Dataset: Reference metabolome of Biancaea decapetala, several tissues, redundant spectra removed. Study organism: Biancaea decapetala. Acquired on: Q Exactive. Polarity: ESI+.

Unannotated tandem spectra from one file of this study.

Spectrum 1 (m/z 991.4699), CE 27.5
strong (>30%): 569.2037 629.2237
medium (5-30%): 425.1629 439.1352 441.1935 453.1527 467.1729 468.1791 469.1875 481.1496 495.1648 496.1711 541.2091 597.1985 601.2297 628.2170
weak (<5%): 411.1452 412.1527 426.1692 440.1910 452.1439 454.1603 497.1786 500.2058 512.2135 513.2188 570.2064 630.2265

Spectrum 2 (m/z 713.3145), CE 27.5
strong (>30%): 713.3149
weak (<5%): 55.0549 61.0292 67.0551 70.9270 71.0498 79.0546 81.0343 81.0705 85.0289 86.0332 91.0548 95.0502 105.0706 108.0896 109.1016 129.0701 131.0861 151.0397 184.0735 211.1329 267.0904 285.1021 448.2782 469.2064 485.1766 557.2040 695.4180

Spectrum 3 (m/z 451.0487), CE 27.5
strong (>30%): 451.0489
weak (<5%): 70.1170 239.7868 433.0366

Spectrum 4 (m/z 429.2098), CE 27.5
strong (>30%): 429.2101
weak (<5%): 70.0659 85.0290 95.0494 105.0699 121.0283 189.1275 203.0529 249.1481 261.0379 291.1445 309.1526 399.2001

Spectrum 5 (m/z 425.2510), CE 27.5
strong (>30%): 425.2511
medium (5-30%): 203.0528
weak (<5%): 67.0547 165.0913 244.0804

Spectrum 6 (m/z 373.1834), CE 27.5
strong (>30%): 373.1834
weak (<5%): 91.0547 95.0496 95.0861 133.1016 137.0598 138.0629 147.0442 167.0704 180.0741 201.0544 211.1313

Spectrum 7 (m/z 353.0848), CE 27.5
strong (>30%): 353.0848
medium (5-30%): 98.9760 146.0811 311.0653
weak (<5%): 52.0003 85.0292 97.0289 100.0760 127.0389 143.0189 185.0308 192.0571 195.0631 233.0506 245.0519 251.0065

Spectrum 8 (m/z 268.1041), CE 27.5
strong (>30%): 136.0619
medium (5-30%): 268.1041

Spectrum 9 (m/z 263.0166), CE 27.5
strong (>30%): 263.0170
medium (5-30%): 64.9952 94.0629 199.9605

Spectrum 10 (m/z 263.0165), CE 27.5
strong (>30%): 263.0168
medium (5-30%): 111.9964 131.0392 215.9339 217.2712

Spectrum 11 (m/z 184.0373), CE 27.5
strong (>30%): 119.0191 184.0371
medium (5-30%): 64.9352 101.0087 175.8176
